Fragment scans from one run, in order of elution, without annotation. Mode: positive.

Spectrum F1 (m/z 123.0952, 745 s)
**strong (> 20 %)** 106.065,107.072,121.089,108.074,120.082,53.905,97.077,72.971,92.051
**medium (5–20 %)** 103.956

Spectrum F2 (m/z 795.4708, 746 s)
**strong (> 20 %)** 226.951,158.964
**medium (5–20 %)** 727.571,107.084,184.070,742.546,137.130,319.229,59.939,227.963

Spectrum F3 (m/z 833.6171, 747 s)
**strong (> 20 %)** 430.915,362.926,498.914,263.124,226.953,223.858,184.072,111.049,223.210,363.934

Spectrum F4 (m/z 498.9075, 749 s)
**strong (> 20 %)** 158.963,226.950
**medium (5–20 %)** 497.301,496.326,163.003,213.058,90.980,409.247,212.104,192.067

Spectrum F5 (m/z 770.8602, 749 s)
**strong (> 20 %)** 226.951,362.927,430.916,459.253
**medium (5–20 %)** 295.945,363.928,294.940,132.988,159.044,164.006

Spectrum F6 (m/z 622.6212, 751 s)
**strong (> 20 %)** 338.344,311.293,226.950,366.895,227.948,312.294,294.947,620.398,140.069,282.273

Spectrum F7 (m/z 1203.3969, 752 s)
**strong (> 20 %)** 498.900,430.915,226.950,634.876,362.922
**medium (5–20 %)** 566.889,935.822,636.863,1009.742,498.955

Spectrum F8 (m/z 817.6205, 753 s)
**strong (> 20 %)** 430.906,226.955,747.557,386.184,91.980,502.906,158.967,174.150,455.310,270.954

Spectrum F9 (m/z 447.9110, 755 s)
**strong (> 20 %)** 178.988,259.028,158.964,290.784,188.984,361.256,107.964,445.273,330.173,158.991

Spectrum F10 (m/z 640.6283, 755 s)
**strong (> 20 %)** 640.625,158.963,240.750,323.138,359.187,340.224,200.946,311.290,228.957,310.907

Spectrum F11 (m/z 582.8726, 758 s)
**strong (> 20 %)** 226.949,311.288,218.919,575.609,228.951,151.074,242.926,582.871,158.963,312.874

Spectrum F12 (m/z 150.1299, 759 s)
**strong (> 20 %)** 135.101,134.079,101.032,106.061,150.132,119.057,121.072,120.078,117.057,120.061

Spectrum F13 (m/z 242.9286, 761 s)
**strong (> 20 %)** 107.968,189.117,185.825,229.840,136.981,154.056,226.122
**medium (5–20 %)** 186.121

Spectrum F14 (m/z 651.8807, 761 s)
**strong (> 20 %)** 226.950,243.943,158.967,606.367,242.927,213.113,628.742,611.368,648.404
**medium (5–20 %)** 379.911

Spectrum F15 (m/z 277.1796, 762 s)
**strong (> 20 %)** 212.012,203.134,222.011
**medium (5–20 %)** 222.103

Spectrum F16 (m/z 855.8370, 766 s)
**strong (> 20 %)** 226.952,362.924,378.901,132.990,270.979,514.864,447.905,354.899,70.003,265.144

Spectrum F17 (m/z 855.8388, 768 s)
**strong (> 20 %)** 226.951,362.917,430.907,216.921,852.834,591.482,379.917,498.900,310.918,133.937

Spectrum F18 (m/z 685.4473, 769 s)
**strong (> 20 %)** 683.626,175.144,552.165,421.913,530.853,164.003,284.268,641.500,269.012,426.144

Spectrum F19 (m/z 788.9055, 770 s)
**strong (> 20 %)** 788.894,709.381,362.926,226.949,158.966,710.382,430.958,130.157,711.385,786.482

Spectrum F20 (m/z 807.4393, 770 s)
**strong (> 20 %)** 226.949,184.071,709.380,362.926,711.382,710.390,711.428,158.965,703.883,498.903

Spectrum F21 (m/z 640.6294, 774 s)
**strong (> 20 %)** 640.625,226.951,311.300,362.934,158.963,312.323,299.164,503.900,283.264,261.145

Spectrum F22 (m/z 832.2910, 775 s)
**strong (> 20 %)** 362.928,430.914,420.886,226.955,488.854,286.914,173.076,559.144,158.979,294.934

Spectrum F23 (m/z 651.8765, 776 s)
**strong (> 20 %)** 226.951,243.936,242.932,325.055,613.502,163.146,314.968,107.973,449.001,264.925

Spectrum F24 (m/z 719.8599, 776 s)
**strong (> 20 %)** 226.948,325.270,242.923,186.187,243.936,293.280,538.802,716.621,140.960,183.863

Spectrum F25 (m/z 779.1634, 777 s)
**strong (> 20 %)** 226.951,385.272,507.120,119.087,311.237,54.945,566.947,90.980,161.016,734.512

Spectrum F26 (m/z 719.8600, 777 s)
**strong (> 20 %)** 226.950,242.922,362.918,230.115,158.963,339.413,198.986,313.296,430.904,564.478

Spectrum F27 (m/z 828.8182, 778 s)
**strong (> 20 %)** 226.954,158.965,362.923,354.901,352.889,693.540,488.877,196.023,422.887,488.988

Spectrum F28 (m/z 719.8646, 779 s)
**strong (> 20 %)** 226.950,325.272,339.301,243.964,135.049,378.050,265.177,604.469,430.907,460.857

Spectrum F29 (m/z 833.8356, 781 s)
**strong (> 20 %)** 430.913,226.951,362.922
**medium (5–20 %)** 566.892,294.937,773.538,607.005,431.928,490.864,363.918

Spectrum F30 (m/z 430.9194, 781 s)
**strong (> 20 %)** 158.963,226.951
**medium (5–20 %)** 90.976,226.990,235.138,387.325,158.930,311.298,213.093,327.101

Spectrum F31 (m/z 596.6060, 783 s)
**strong (> 20 %)** 596.600,226.954,312.327,158.968,580.339,295.175,333.220,256.956,311.289,184.970

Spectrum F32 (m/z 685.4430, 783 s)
**strong (> 20 %)** 685.433,226.954,325.272,294.940,366.897,486.349,620.898,446.223,293.766,337.185

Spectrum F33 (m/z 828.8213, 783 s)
**strong (> 20 %)** 226.952,422.884,434.901,430.916,420.887,97.105,761.828
**medium (5–20 %)** 260.046,195.216,352.910

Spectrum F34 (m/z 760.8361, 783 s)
**strong (> 20 %)** 226.952,367.315,158.966,387.282,184.071,362.925,227.954,721.948,368.311,243.926

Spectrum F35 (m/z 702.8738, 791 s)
**strong (> 20 %)** 226.950,362.925
**medium (5–20 %)** 294.936,430.911,158.962,227.951

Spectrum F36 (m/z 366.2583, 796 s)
**strong (> 20 %)** 214.916,250.941,232.954,262.272,289.913,265.255,227.969,256.023,326.915,291.959

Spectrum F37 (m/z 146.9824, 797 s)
**strong (> 20 %)** 131.960,105.953,103.950,131.061,133.073,123.963
**medium (5–20 %)** 119.063

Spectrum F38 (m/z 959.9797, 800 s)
**strong (> 20 %)** 168.065,582.309,804.577,660.795,770.719,242.930,816.599,502.013,164.117,616.830

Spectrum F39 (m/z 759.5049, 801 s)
**strong (> 20 %)** 713.491,184.072,365.302,475.261,607.201,181.990,367.314,476.291,412.169,550.787

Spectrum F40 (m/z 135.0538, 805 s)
**strong (> 20 %)** 121.085,120.081
**medium (5–20 %)** 122.662

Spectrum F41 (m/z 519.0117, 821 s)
**strong (> 20 %)** 507.490,395.480,443.365,466.840,489.490,498.481,238.969,257.256,472.803,438.329

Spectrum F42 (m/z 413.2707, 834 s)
**strong (> 20 %)** 370.889,368.881,332.879,269.926,241.954,273.848,328.877,317.872,354.910,316.961

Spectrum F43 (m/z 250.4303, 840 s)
**strong (> 20 %)** 234.950,198.929,216.942,208.944
**medium (5–20 %)** 207.890,150.910,154.939,212.924,168.924,200.949

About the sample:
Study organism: Bryozoan and Tunicates
Acquired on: maXis
Study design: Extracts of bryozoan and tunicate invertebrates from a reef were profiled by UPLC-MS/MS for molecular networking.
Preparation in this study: Invertebrate extracts analysed by UPLC-MS/MS on a maXis instrument.
Material: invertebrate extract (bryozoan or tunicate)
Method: UPLC-MS/MS, maXis
Dataset: Moorea Reef Invertebrate Interactions UPLC MS/MS
